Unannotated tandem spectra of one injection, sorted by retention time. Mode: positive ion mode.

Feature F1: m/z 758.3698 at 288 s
MAJOR (10-100%) | 107.0706, 111.0443, 155.0702, 173.0809, 217.1070, 219.0763, 261.1330, 281.1129, 433.2067, 434.2101, 713.3123
MINOR (0-10%) | 156.0737, 325.1395, 435.1720

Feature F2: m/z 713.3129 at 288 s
MAJOR (10-100%) | 111.0443, 155.0701, 173.0808, 217.1069, 219.0762, 261.1330, 281.1128, 433.2065
MINOR (0-10%) | 107.0705, 156.0735, 220.0795, 325.1390, 389.1802, 434.2098

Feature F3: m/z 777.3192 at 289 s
MAJOR (10-100%) | 89.0602, 107.0705, 111.0443, 114.0916, 155.0702, 158.1174, 173.0807, 217.1070, 219.0763, 220.0795, 281.1128, 325.1395
MINOR (0-10%) | 261.1332, 435.1752

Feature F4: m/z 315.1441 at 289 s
MAJOR (10-100%) | 99.0445, 155.0702, 315.1434
MINOR (0-10%) | 83.0497, 111.0443, 113.0600, 127.0755, 156.0737

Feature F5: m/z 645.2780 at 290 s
MAJOR (10-100%) | 89.0602, 107.0705, 111.0443, 149.0709, 155.0702, 158.1174, 173.0808, 193.0971, 217.1069, 219.0763, 259.1075, 281.1125, 323.1137, 365.1702

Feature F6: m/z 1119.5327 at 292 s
MAJOR (10-100%) | 111.0443, 149.0710, 155.0702, 173.0808, 193.0972, 213.1021, 217.1069, 259.1075, 365.1703, 433.2066
MINOR (0-10%) | 83.0497, 156.0735, 175.0868, 261.1331

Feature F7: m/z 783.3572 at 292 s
MAJOR (10-100%) | 83.0497, 111.0444, 129.0548, 149.0711, 155.0702, 173.0808, 185.0808, 217.1070, 229.1106, 259.1077, 401.1802, 617.2794, 618.2849, 783.3549

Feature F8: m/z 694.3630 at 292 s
MAJOR (10-100%) | 111.0443, 155.0702, 173.0808, 217.1069, 649.3060
MINOR (0-10%) | 83.0496, 389.1810, 433.2061, 605.2802, 650.3090, 694.3640

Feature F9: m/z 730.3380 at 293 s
MAJOR (10-100%) | 107.0706, 111.0443, 155.0702, 173.0808, 217.1069, 219.0763, 261.1331, 281.1127, 376.1331, 433.2065, 434.2100, 713.3129
MINOR (0-10%) | 220.0794, 435.1726

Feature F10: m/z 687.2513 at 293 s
MAJOR (10-100%) | 111.0443, 149.0709, 155.0702, 156.0758, 158.1197, 173.0808, 193.0968, 217.1071, 219.0765, 259.1072, 261.1371, 365.1756, 433.2072
MINOR (0-10%) | 103.0766

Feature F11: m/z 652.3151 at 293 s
MAJOR (10-100%) | 111.0443, 155.0701, 156.0735, 157.0751, 173.0807, 174.0841, 217.1068, 218.1102, 219.1120, 652.3145
MINOR (0-10%) | 83.0496, 112.0476, 127.0754, 175.0861

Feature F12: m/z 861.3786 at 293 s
MAJOR (10-100%) | 111.0443, 149.0709, 155.0701, 173.0808, 193.0971, 213.1020, 217.1069, 219.0762, 259.1075, 365.1703, 433.2064
MINOR (0-10%) | 156.0735, 175.0865, 323.1133

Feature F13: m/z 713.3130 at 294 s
MAJOR (10-100%) | 111.0443, 155.0702, 173.0808, 217.1069, 219.0763, 261.1329, 281.1129, 433.2066
MINOR (0-10%) | 83.0496, 107.0706, 156.0735, 220.0797, 325.1388, 434.2097

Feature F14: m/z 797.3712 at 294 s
MAJOR (10-100%) | 111.0443, 149.0709, 155.0701, 173.0808, 193.0970, 217.1068, 231.1125, 259.1075, 260.1107, 303.1335, 797.3699
MINOR (0-10%) | 156.0735, 213.1020, 241.0968

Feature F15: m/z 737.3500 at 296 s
MAJOR (10-100%) | 111.0443, 155.0701, 173.0807, 217.1068
MINOR (0-10%) | 83.0497, 89.0601, 127.0754, 129.0547, 156.0735, 261.1329, 389.1800, 433.2066

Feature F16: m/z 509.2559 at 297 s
MAJOR (10-100%) | 509.2571
MINOR (0-10%) | 155.0701, 257.1354, 301.1614

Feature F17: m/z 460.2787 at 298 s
MAJOR (10-100%) | 103.0757, 147.1015, 207.0866
MINOR (0-10%) | 104.0790, 135.0473, 147.0473, 181.0710, 251.1126

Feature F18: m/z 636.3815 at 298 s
MAJOR (10-100%) | 103.0757, 147.0471, 147.1015
MINOR (0-10%) | 89.0602, 104.0790, 159.1015, 191.0732, 207.0867, 251.1127

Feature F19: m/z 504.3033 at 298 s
MAJOR (10-100%) | 103.0757, 147.1015, 207.0865
MINOR (0-10%) | 104.0790, 147.0471, 181.0710, 191.0732, 251.1125

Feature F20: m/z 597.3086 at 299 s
MAJOR (10-100%) | 597.3094
MINOR (0-10%) | 89.0610, 103.0768, 111.0456, 114.0926, 129.0926, 149.0730, 155.0701, 158.1195, 173.0809, 193.0999, 217.1069, 345.1944, 389.2161

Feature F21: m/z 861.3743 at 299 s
MAJOR (10-100%) | 111.0443, 149.0709, 155.0702, 173.0808, 175.0865, 193.0971, 213.1021, 217.1069, 219.0762, 259.1075, 365.1704, 433.2063
MINOR (0-10%) | 261.1331, 323.1134

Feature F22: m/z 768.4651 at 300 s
MAJOR (10-100%) | 89.0602, 103.0757, 111.0443, 147.0471, 147.1014, 155.0701, 156.0736, 173.0808, 217.1067, 251.0800, 273.0645, 445.1721, 445.6736
MINOR (0-10%) | 129.0547

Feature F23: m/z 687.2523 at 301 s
MAJOR (10-100%) | 103.0757, 111.0442, 114.0916, 155.0702, 158.1175, 173.0807, 217.1069, 687.2613
MINOR (0-10%) | 83.0505, 129.0562, 149.0709, 193.1000, 259.1073, 433.2057

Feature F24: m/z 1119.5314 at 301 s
MAJOR (10-100%) | 111.0443, 149.0709, 155.0702, 173.0808, 193.0971, 217.1069, 259.1075, 365.1703, 433.2065
MINOR (0-10%) | 83.0497, 156.0735, 213.1020, 231.1125, 261.1331

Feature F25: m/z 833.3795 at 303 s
MAJOR (10-100%) | 111.0443, 129.0547, 155.0702, 173.0808, 217.1069, 229.1068, 433.2067, 833.3773
MINOR (0-10%) | 83.0497, 101.0600, 147.0651, 156.0736, 175.0750, 389.1803

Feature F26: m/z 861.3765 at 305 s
MAJOR (10-100%) | 111.0443, 149.0709, 155.0702, 173.0808, 193.0971, 217.1069, 219.0762, 259.1075, 365.1703, 433.2067
MINOR (0-10%) | 156.0736, 175.0866, 241.0968, 303.1333

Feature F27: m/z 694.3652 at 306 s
MAJOR (10-100%) | 111.0443, 114.0916, 129.0547, 155.0702, 158.1175, 173.0808, 217.1069, 401.1801, 649.3062
MINOR (0-10%) | 83.0497, 103.0757, 156.0737, 219.0764, 433.2059

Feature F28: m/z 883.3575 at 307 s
MAJOR (10-100%) | 155.0702, 883.3572
MINOR (0-10%) | 111.0443, 129.0546, 149.0730, 156.0737, 158.1198, 173.0809, 217.1069, 433.2060, 561.2498, 709.3171, 717.2845, 735.2950

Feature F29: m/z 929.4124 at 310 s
MAJOR (10-100%) | 111.0443, 155.0701, 173.0808, 217.1069, 219.0762, 433.2065
MINOR (0-10%) | 83.0497, 129.0546, 156.0735, 220.0794, 261.1329, 281.1128, 389.1802, 649.3059

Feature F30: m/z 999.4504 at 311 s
MAJOR (10-100%) | 111.0443, 129.0548, 149.0709, 155.0702, 173.0807, 193.0974, 217.1068, 259.1075, 401.1800, 433.2063, 450.1648, 450.6667
MINOR (0-10%) | 83.0497, 185.0806

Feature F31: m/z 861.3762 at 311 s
MAJOR (10-100%) | 111.0443, 149.0709, 155.0701, 173.0808, 193.0970, 217.1068, 219.0762, 259.1074, 365.1703, 433.2065
MINOR (0-10%) | 156.0736, 175.0867, 213.1020, 231.1126

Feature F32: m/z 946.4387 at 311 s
MAJOR (10-100%) | 111.0443, 155.0702, 173.0808, 217.1069, 219.0763, 433.2065
MINOR (0-10%) | 83.0497, 156.0735, 220.0796, 261.1330, 281.1129, 389.1802, 435.1744, 649.3063

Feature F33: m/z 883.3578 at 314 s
MAJOR (10-100%) | 155.0702, 173.0808, 883.3572
MINOR (0-10%) | 83.0505, 111.0442, 114.0918, 149.0709, 217.1069, 219.0764, 261.1324, 389.1804, 433.2064, 709.3098, 735.2879

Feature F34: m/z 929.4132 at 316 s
MAJOR (10-100%) | 111.0443, 155.0701, 173.0808, 217.1068, 219.0762, 433.2064
MINOR (0-10%) | 83.0497, 129.0547, 156.0735, 158.1173, 261.1328, 281.1128, 389.1803, 649.3055

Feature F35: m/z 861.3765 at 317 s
MAJOR (10-100%) | 111.0443, 149.0709, 155.0701, 173.0808, 193.0970, 217.1069, 219.0762, 259.1075, 323.1133, 365.1703, 433.2064
MINOR (0-10%) | 156.0736, 175.0865, 213.1020

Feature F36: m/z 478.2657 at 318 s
MAJOR (10-100%) | 83.0497, 101.0601, 111.0442, 114.0917, 127.0754, 149.0711, 155.0702, 156.0736, 158.1195, 173.0809, 217.1068, 395.2982, 433.2065
MINOR (0-10%) | 103.0755

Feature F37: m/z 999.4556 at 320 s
MAJOR (10-100%) | 111.0443, 129.0547, 149.0709, 155.0702, 173.0808, 185.0809, 193.0971, 213.1019, 217.1069, 231.1128, 259.1075, 365.1703, 401.1804, 433.2062

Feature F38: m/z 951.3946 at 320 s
MAJOR (10-100%) | 951.3937
MINOR (0-10%) | 149.0728, 155.0722, 173.0809, 217.1095, 219.0801, 473.2086, 759.3472, 777.3659, 907.4049, 908.4105

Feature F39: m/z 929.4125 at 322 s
MAJOR (10-100%) | 111.0443, 155.0702, 173.0808, 217.1069, 219.0763, 433.2066
MINOR (0-10%) | 83.0497, 156.0735, 261.1329, 281.1129, 325.1390, 389.1801, 435.1744, 649.3063

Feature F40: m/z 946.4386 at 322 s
MAJOR (10-100%) | 111.0443, 155.0701, 173.0808, 217.1069, 219.0762, 433.2064
MINOR (0-10%) | 83.0496, 156.0735, 261.1330, 281.1129, 325.1390, 389.1801, 435.1737, 649.3058

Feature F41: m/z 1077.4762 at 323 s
MAJOR (10-100%) | 111.0443, 149.0709, 155.0702, 173.0808, 193.0971, 217.1069, 219.0763, 259.1075, 365.1703, 433.2063
MINOR (0-10%) | 156.0735, 175.0502, 175.0867, 213.1020

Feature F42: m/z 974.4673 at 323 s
MAJOR (10-100%) | 111.0443, 155.0702, 173.0809, 217.1070, 219.0764, 433.2066
MINOR (0-10%) | 156.0736, 220.0795, 261.1330, 281.1131, 325.1389, 389.1802, 435.1738, 649.3066

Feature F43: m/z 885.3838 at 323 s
MAJOR (10-100%) | 111.0443, 155.0703, 173.0809, 217.1070, 219.0764, 389.1804, 433.2065
MINOR (0-10%) | 83.0497, 129.0547, 156.0736, 261.1330, 281.1130, 325.1393, 435.1739

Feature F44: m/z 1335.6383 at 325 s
MAJOR (10-100%) | 111.0443, 155.0702, 173.0808, 193.0971, 217.1069, 259.1076, 365.1703
MINOR (0-10%) | 83.0497, 149.0709, 156.0736, 213.1019, 231.1129, 261.1331, 433.2066

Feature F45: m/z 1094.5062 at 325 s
MAJOR (10-100%) | 111.0443, 149.0709, 155.0702, 173.0809, 193.0971, 217.1070, 219.0765, 259.1075, 365.1707
MINOR (0-10%) | 156.0735, 175.0503, 175.0868, 213.1021, 433.2062

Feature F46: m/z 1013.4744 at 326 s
MAJOR (10-100%) | 111.0443, 155.0702, 173.0807, 193.0971, 217.1070, 231.1125, 259.1075, 303.1334
MINOR (0-10%) | 83.0496, 149.0709, 156.0735, 241.0968, 260.1107, 365.1706

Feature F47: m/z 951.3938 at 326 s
MAJOR (10-100%) | 111.0443, 155.0702, 173.0807, 217.1069, 251.0799, 951.3920
MINOR (0-10%) | 83.0498, 88.0762, 127.0755, 129.0548, 273.0645, 389.1801, 433.2064, 865.4016

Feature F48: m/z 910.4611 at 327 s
MAJOR (10-100%) | 111.0443, 155.0701, 173.0807, 217.1068, 865.4048
MINOR (0-10%) | 83.0496, 156.0735, 261.1329, 389.1801, 433.2065

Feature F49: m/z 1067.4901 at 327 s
MAJOR (10-100%) | 111.0443, 129.0546, 155.0702, 173.0808, 200.2372, 217.1069, 401.1803, 433.2067
MINOR (0-10%) | 83.0497, 156.0736, 185.0807, 229.1070, 389.1801, 617.2807

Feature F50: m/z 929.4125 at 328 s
MAJOR (10-100%) | 111.0443, 155.0702, 173.0808, 217.1069, 219.0763, 433.2064
MINOR (0-10%) | 83.0497, 129.0547, 156.0736, 261.1329, 281.1128, 325.1390, 389.1803, 649.3060

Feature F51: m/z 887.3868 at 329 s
MAJOR (10-100%) | 887.3875
MINOR (0-10%) | 155.0702

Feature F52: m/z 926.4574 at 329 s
MAJOR (10-100%) | 111.0443, 155.0701, 173.0808, 217.1069
MINOR (0-10%) | 83.0497, 127.0754, 129.0546, 156.0735, 261.1329, 389.1801, 433.2065, 865.4060, 909.4313

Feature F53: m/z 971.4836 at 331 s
MAJOR (10-100%) | 111.0443, 155.0702, 156.0736, 173.0808, 217.1069, 433.2067
MINOR (0-10%) | 83.0497, 127.0754, 129.0547, 261.1332, 389.1800, 649.3060

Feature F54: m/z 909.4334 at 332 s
MAJOR (10-100%) | 111.0443, 155.0702, 173.0808, 217.1069
MINOR (0-10%) | 83.0497, 127.0755, 156.0736, 261.1330, 389.1802, 433.2066

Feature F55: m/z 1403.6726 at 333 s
MAJOR (10-100%) | 111.0443, 155.0702, 173.0808, 217.1069, 433.2064
MINOR (0-10%) | 83.0497, 127.0754, 129.0547, 156.0735, 261.1329, 389.1799, 649.3055

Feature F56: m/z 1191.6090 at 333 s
MAJOR (10-100%) | 111.0443, 123.0806, 149.0709, 155.0702, 173.0808, 217.1069, 271.1439, 865.4055
MINOR (0-10%) | 83.0497, 156.0737, 327.2064, 389.1805, 433.2067, 866.4102

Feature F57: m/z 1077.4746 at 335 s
MAJOR (10-100%) | 111.0442, 149.0708, 155.0701, 173.0808, 193.0970, 217.1068, 219.0762, 259.1074, 365.1702
MINOR (0-10%) | 156.0735, 231.1124, 241.0967, 303.1334, 433.2061

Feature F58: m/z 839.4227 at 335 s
MAJOR (10-100%) | 111.0443, 129.0910, 155.0701, 173.0807, 217.1068, 433.2064
MINOR (0-10%) | 83.0497, 156.0735, 218.1104, 261.1329, 345.1901, 389.1803, 434.2096, 649.3065

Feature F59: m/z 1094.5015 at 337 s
MAJOR (10-100%) | 111.0443, 149.0710, 155.0702, 173.0809, 193.0971, 217.1070, 219.0764, 259.1076, 365.1704
MINOR (0-10%) | 156.0736, 175.0869, 231.1126, 241.0969, 433.2067

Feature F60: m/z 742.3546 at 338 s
MAJOR (10-100%) | 111.0443, 149.0710, 155.0702, 156.0736, 173.0808, 193.0972, 217.1069, 259.1076, 365.1702, 433.2065
MINOR (0-10%) | 83.0498, 103.0758, 129.0547, 213.1021

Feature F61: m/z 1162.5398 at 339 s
MAJOR (10-100%) | 111.0443, 155.0702, 173.0808, 217.1069, 219.0762, 433.2066
MINOR (0-10%) | 83.0497, 127.0755, 129.0547, 156.0735, 261.1331, 389.1803, 435.1740, 649.3060

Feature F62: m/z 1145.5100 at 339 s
MAJOR (10-100%) | 111.0443, 155.0701, 173.0808, 217.1068, 219.0762, 433.2064
MINOR (0-10%) | 83.0497, 129.0546, 156.0735, 220.0794, 261.1329, 389.1802

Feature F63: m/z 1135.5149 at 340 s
MAJOR (10-100%) | 270.3152, 1135.5132
MINOR (0-10%) | 103.0768, 111.0454, 155.0698, 173.0824, 217.1093, 271.3194, 285.0135, 473.2024, 543.2496, 615.2705, 689.3093, 831.3725

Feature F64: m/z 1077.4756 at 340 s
MAJOR (10-100%) | 111.0442, 149.0709, 155.0701, 173.0807, 193.0970, 217.1068, 219.0762, 259.1074, 365.1701, 433.2060
MINOR (0-10%) | 156.0734, 213.1020, 231.1126, 323.1132

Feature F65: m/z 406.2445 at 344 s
MAJOR (10-100%) | 129.0910, 155.0702, 156.0736, 217.1068, 345.1904, 346.1938
MINOR (0-10%) | 83.0497, 85.0653, 111.0443, 127.0753, 130.0944, 173.0807, 301.1642, 389.1800

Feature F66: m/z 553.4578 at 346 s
MAJOR (10-100%) | 103.0757, 114.0916, 158.1175, 309.2784, 310.2819, 553.4572
MINOR (0-10%) | 155.0702, 159.1210

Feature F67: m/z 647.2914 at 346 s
MAJOR (10-100%) | 111.0443, 155.0701, 156.0735, 173.0807, 217.1069
MINOR (0-10%) | 83.0497, 127.0754, 129.0547, 218.1103, 389.1804

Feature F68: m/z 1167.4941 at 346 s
MAJOR (10-100%) | 1167.4933
MINOR (0-10%) | 111.0443, 155.0701, 156.0737, 173.0811, 217.1067, 219.0790, 433.2135, 593.7452, 594.2422, 689.3066, 993.4604, 1123.5295, 1124.5211

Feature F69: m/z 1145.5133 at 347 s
MAJOR (10-100%) | 111.0442, 155.0701, 173.0807, 217.1068, 219.0761, 433.2063
MINOR (0-10%) | 83.0496, 127.0754, 129.0546, 156.0734, 261.1328, 281.1126, 325.1388, 389.1801

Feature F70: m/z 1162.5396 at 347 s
MAJOR (10-100%) | 111.0443, 155.0701, 173.0808, 217.1069, 219.0762, 433.2064
MINOR (0-10%) | 83.0496, 129.0546, 156.0735, 261.1329, 281.1127, 325.1389, 389.1801, 649.3057

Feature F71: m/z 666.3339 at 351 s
MAJOR (10-100%) | 103.0757, 111.0443, 155.0702, 173.0808, 217.1069, 649.3061, 650.3097
MINOR (0-10%) | 83.0497, 89.0602, 127.0755, 156.0736, 389.1806, 433.2061, 605.2798

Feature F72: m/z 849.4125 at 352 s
MAJOR (10-100%) | 111.0443, 129.0547, 155.0702, 173.0808, 217.1069
MINOR (0-10%) | 83.0497, 101.0601, 127.0755, 149.0710, 156.0736, 259.1078, 389.1806, 433.2065, 849.4147

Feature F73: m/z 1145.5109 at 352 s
MAJOR (10-100%) | 111.0443, 155.0702, 173.0808, 217.1069, 219.0763, 433.2068
MINOR (0-10%) | 83.0497, 129.0547, 156.0736, 261.1331, 281.1128, 325.1393, 389.1800, 649.3066

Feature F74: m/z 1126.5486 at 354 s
MAJOR (10-100%) | 111.0443, 155.0702, 173.0808, 217.1069
MINOR (0-10%) | 83.0497, 127.0754, 129.0547, 156.0735, 389.1801, 433.2063

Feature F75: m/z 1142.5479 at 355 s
MAJOR (10-100%) | 111.0443, 155.0702, 173.0807, 217.1068
MINOR (0-10%) | 83.0497, 127.0754, 129.0547, 156.0735, 261.1328, 389.1803, 433.2065

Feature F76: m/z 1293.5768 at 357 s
MAJOR (10-100%) | 111.0443, 149.0709, 155.0701, 173.0808, 193.0970, 217.1069, 219.0762, 259.1075, 365.1702
MINOR (0-10%) | 83.0496, 156.0735, 231.1125, 303.1334, 433.2063

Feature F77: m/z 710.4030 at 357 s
MAJOR (10-100%) | 103.0757, 147.1014, 155.0701, 173.0808, 195.0502, 217.1069, 225.0427
MINOR (0-10%) | 87.0446, 89.0602, 104.0790, 111.0443, 147.0472, 169.0346, 221.0657

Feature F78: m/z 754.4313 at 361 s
MAJOR (10-100%) | 89.0602, 103.0757, 111.0443, 147.0471, 147.1015, 155.0702, 173.0808, 217.1069, 237.0791
MINOR (0-10%) | 149.0710, 219.0762, 225.0428, 261.1331, 433.2066

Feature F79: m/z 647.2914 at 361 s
MAJOR (10-100%) | 111.0443, 155.0701, 156.0735, 173.0807, 217.1068
MINOR (0-10%) | 83.0497, 103.0757, 127.0754, 129.0546

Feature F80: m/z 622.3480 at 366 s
MAJOR (10-100%) | 89.0602, 103.0757, 147.0471, 147.1015, 155.0701, 173.0808, 217.1069, 237.0789, 285.0093
MINOR (0-10%) | 95.0163, 111.0443, 133.0859, 225.0427, 255.0894

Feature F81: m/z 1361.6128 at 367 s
MAJOR (10-100%) | 111.0443, 155.0701, 173.0808, 217.1069, 219.0762
MINOR (0-10%) | 83.0497, 127.0754, 129.0547, 156.0735, 261.1330, 325.1391, 389.1801, 433.2064

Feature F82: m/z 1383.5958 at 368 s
MAJOR (10-100%) | 155.0701, 173.0813, 219.0780, 1383.5945
MINOR (0-10%) | 83.0498, 111.0450, 114.0919, 156.0746, 157.0756, 158.1181, 217.1083, 220.0808, 389.3972, 1296.3630

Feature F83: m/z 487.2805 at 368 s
MAJOR (10-100%) | 123.0806, 175.0501, 193.0607, 297.1230, 315.1335, 411.2274, 412.2306
MINOR (0-10%) | 103.0757, 124.0839, 194.0641, 316.1368

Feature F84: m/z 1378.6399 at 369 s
MAJOR (10-100%) | 111.0443, 155.0701, 173.0808, 217.1069, 219.0762, 433.2065
MINOR (0-10%) | 83.0497, 129.0547, 156.0735, 261.1331, 281.1128, 325.1389, 389.1801, 649.3069

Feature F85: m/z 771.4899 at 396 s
MAJOR (10-100%) | 103.0758, 155.0701, 771.4861
MINOR (0-10%) | 83.0497, 89.0602, 111.0443, 133.0860, 147.1015, 156.0738, 173.0809, 217.1069, 285.0144, 433.2061, 685.3764

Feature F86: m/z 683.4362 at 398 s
MAJOR (10-100%) | 103.0757, 683.4339
MINOR (0-10%) | 89.0602, 95.0163, 111.0441, 133.0859, 147.0473, 147.1015, 155.0700, 173.0806, 217.1068, 285.0094, 359.0276, 597.3242

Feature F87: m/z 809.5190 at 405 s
MAJOR (10-100%) | 85.1017, 87.0445, 89.0602, 103.0757, 121.0650, 133.0860, 149.0710, 155.0702, 173.0810, 177.1123, 193.0971, 247.2055, 291.2314, 809.5173

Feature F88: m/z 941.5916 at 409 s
MAJOR (10-100%) | 85.1017, 87.0446, 89.0602, 103.0757, 121.0650, 133.0860, 149.0710, 155.0702, 175.0859, 193.0971, 247.2054, 291.2316, 941.5943
MINOR (0-10%) | 194.1004

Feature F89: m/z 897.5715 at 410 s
MAJOR (10-100%) | 85.1017, 87.0446, 89.0602, 103.0757, 121.0650, 133.0859, 155.0702, 175.0858, 193.0971, 247.2054, 291.2316, 897.5681
MINOR (0-10%) | 149.0710, 173.0810

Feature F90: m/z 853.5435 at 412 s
MAJOR (10-100%) | 85.1017, 87.0445, 89.0602, 103.0757, 121.0649, 133.0859, 155.0701, 175.0856, 177.1122, 193.0970, 194.1005, 247.2053, 291.2315, 853.5413

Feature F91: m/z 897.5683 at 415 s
MAJOR (10-100%) | 85.1017, 87.0445, 89.0602, 103.0757, 121.0649, 133.0859, 147.0806, 155.0701, 175.0858, 177.1121, 193.0970, 247.2053, 291.2312, 897.5677

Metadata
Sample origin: Homo sapiens
Instrument: Q Exactive
Study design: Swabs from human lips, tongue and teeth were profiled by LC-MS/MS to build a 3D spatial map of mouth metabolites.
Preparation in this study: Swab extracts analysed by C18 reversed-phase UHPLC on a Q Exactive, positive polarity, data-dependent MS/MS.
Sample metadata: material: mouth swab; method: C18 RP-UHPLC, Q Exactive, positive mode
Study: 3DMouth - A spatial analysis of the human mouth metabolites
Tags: Human, Swab, Mouth, Teeth
